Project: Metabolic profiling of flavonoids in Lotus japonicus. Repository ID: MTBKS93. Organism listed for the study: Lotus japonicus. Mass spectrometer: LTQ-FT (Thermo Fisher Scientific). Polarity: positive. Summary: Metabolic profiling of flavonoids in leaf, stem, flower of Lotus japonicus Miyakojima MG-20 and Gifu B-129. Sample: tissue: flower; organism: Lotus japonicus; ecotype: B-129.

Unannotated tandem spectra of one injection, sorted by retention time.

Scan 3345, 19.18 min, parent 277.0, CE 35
145.0: 23, 163.0: 81, 180.1: 22, 260.0: 999, 261.0: 77.

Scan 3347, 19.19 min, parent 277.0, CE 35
140.1: 21, 163.0: 71, 180.1: 22, 260.0: 999, 261.0: 86.

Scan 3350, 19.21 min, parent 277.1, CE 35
145.1: 22, 163.0: 80, 180.1: 20, 260.0: 999, 261.1: 79.

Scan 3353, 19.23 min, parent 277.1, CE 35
162.9: 75, 180.1: 24, 260.0: 999, 261.1: 83.

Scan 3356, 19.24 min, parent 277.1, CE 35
163.0: 62, 260.0: 999, 261.0: 107.

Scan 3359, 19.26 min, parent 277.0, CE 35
140.0: 20, 163.0: 75, 180.1: 23, 260.0: 999, 261.0: 75.

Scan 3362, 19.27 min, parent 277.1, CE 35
145.0: 26, 162.9: 82, 180.2: 22, 260.0: 999, 261.1: 87.

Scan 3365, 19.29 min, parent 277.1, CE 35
140.1: 24, 145.1: 21, 162.9: 89, 180.2: 22, 260.1: 999, 261.1: 96.

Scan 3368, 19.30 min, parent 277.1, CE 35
140.1: 22, 162.9: 78, 180.1: 23, 260.0: 999, 261.0: 84.

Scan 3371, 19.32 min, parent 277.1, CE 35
162.9: 82, 180.1: 20, 260.0: 999, 261.1: 88.

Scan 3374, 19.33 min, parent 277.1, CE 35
145.1: 20, 163.0: 89, 180.1: 22, 260.0: 999, 261.0: 88.

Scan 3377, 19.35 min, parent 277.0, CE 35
140.1: 20, 145.1: 20, 163.1: 68, 260.0: 999, 261.1: 71.

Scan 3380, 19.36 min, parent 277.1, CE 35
140.2: 20, 162.9: 82, 180.1: 23, 260.0: 999, 261.0: 87.

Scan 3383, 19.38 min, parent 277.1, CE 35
162.9: 86, 180.1: 20, 260.0: 999, 261.0: 80.

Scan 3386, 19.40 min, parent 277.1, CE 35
162.9: 89, 260.0: 999, 261.1: 79.

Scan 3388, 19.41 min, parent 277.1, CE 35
162.9: 68, 180.1: 24, 260.0: 999, 261.0: 83.

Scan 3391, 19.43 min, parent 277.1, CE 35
163.0: 89, 180.0: 21, 260.0: 999, 261.1: 65.

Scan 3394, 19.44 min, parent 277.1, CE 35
163.0: 67, 260.0: 999, 261.1: 87.

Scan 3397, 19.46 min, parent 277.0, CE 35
162.9: 73, 180.1: 24, 260.0: 999, 261.0: 88.

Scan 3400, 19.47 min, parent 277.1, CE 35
98.0: 26, 140.1: 22, 162.9: 80, 180.2: 25, 260.0: 999, 261.0: 89.

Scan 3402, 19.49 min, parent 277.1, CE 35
98.0: 51, 144.9: 25, 162.9: 78, 180.1: 20, 260.0: 999, 261.1: 97.

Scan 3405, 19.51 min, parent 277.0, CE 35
98.1: 115, 163.0: 75, 180.1: 27, 260.0: 999, 261.1: 91.

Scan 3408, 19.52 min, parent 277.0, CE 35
98.0: 224, 162.9: 66, 180.1: 27, 260.0: 999, 261.1: 56.

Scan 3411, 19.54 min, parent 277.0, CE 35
98.0: 370, 163.0: 51, 180.2: 21, 260.1: 999, 261.1: 69.

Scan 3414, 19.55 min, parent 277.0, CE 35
98.0: 644, 163.0: 39, 180.1: 24, 260.0: 999, 261.1: 82.

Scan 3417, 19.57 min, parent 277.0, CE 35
98.0: 903, 163.0: 23, 180.1: 25, 260.0: 999, 261.0: 27.

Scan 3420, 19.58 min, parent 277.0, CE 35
98.0: 999, 163.0: 24, 180.1: 39, 260.1: 987, 261.1: 45.

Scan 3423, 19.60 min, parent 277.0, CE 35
98.0: 999, 99.1: 23, 260.1: 818, 261.2: 45.

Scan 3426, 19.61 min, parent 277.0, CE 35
98.0: 999, 99.1: 26, 180.2: 25, 260.1: 855, 261.1: 44.

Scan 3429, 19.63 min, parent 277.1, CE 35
97.9: 999, 99.0: 27, 180.0: 25, 260.1: 724, 261.2: 42.

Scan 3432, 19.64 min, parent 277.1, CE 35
98.0: 999, 99.1: 27, 180.1: 29, 260.1: 782, 261.1: 90.

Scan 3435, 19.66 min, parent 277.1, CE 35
98.0: 999, 99.0: 35, 260.1: 770, 261.2: 57.

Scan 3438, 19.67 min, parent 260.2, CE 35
98.0: 999, 99.1: 74, 140.1: 22, 242.1: 324, 243.3: 42.

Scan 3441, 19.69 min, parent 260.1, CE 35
98.0: 999, 99.1: 53, 140.1: 25, 242.1: 278, 243.2: 30.

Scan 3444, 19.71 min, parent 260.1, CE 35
98.0: 999, 99.1: 54, 242.1: 278, 243.1: 29.

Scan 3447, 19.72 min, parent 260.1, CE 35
98.0: 999, 99.1: 60, 140.1: 27, 242.2: 274, 243.2: 41.

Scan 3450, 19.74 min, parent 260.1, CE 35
98.0: 999, 99.1: 50, 140.0: 30, 242.1: 250, 243.2: 27.

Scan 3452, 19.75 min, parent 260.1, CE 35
98.0: 999, 99.1: 53, 242.1: 294, 243.2: 41.

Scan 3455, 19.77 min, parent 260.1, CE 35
98.0: 999, 99.0: 57, 140.2: 22, 242.1: 305, 243.2: 45.

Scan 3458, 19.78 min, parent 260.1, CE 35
98.0: 999, 99.1: 56, 140.0: 26, 242.2: 242, 243.1: 26.

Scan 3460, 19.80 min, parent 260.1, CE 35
98.0: 999, 99.0: 41, 140.1: 24, 242.1: 255, 243.1: 26.

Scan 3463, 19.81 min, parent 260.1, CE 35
98.0: 999, 99.0: 59, 242.1: 279, 243.3: 32.

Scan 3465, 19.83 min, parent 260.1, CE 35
98.0: 999, 99.0: 39, 140.1: 20, 242.1: 278, 243.2: 32.

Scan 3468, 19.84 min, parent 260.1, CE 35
98.0: 999, 99.1: 45, 140.0: 30, 242.2: 241.

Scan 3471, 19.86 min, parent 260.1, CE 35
98.0: 999, 99.1: 59, 140.1: 23, 242.2: 332, 243.2: 33.

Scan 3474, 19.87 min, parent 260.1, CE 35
98.0: 999, 99.0: 51, 140.1: 21, 242.1: 374, 243.2: 36.

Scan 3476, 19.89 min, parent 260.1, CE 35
98.0: 999, 99.1: 52, 140.1: 22, 242.1: 264, 243.2: 32.

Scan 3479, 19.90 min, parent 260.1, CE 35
98.0: 999, 99.1: 42, 140.1: 22, 242.1: 321, 243.2: 40.

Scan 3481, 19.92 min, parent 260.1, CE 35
98.0: 999, 99.1: 50, 242.1: 323, 243.2: 34.

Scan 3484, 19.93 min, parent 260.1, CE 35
98.0: 999, 99.0: 70, 140.0: 30, 242.1: 334, 243.2: 28.

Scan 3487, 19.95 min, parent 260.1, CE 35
98.0: 999, 99.0: 81, 140.1: 31, 242.1: 337, 243.1: 34.

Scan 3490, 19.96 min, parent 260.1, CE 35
98.0: 999, 99.1: 61, 140.2: 22, 242.1: 340, 243.1: 39.

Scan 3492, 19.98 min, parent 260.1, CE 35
98.1: 999, 99.1: 47, 140.2: 28, 242.1: 330, 243.2: 20.

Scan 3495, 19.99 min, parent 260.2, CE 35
98.0: 999, 99.1: 53, 140.0: 36, 242.1: 313, 243.1: 43.

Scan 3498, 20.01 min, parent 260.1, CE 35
98.0: 999, 99.1: 55, 140.0: 38, 242.1: 337, 243.1: 51.

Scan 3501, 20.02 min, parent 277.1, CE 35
98.0: 999, 99.1: 23, 260.1: 766, 261.2: 46.

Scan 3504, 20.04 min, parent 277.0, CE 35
98.1: 999, 99.1: 20, 180.1: 21, 260.1: 802, 261.2: 36.

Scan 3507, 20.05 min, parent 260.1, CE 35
98.0: 999, 99.0: 56, 140.1: 29, 242.1: 342, 243.2: 35.

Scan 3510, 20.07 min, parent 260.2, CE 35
98.0: 999, 99.1: 61, 140.1: 34, 242.1: 339, 243.2: 49.

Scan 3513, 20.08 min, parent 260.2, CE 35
98.0: 999, 99.0: 47, 139.9: 27, 242.2: 279, 243.2: 39.
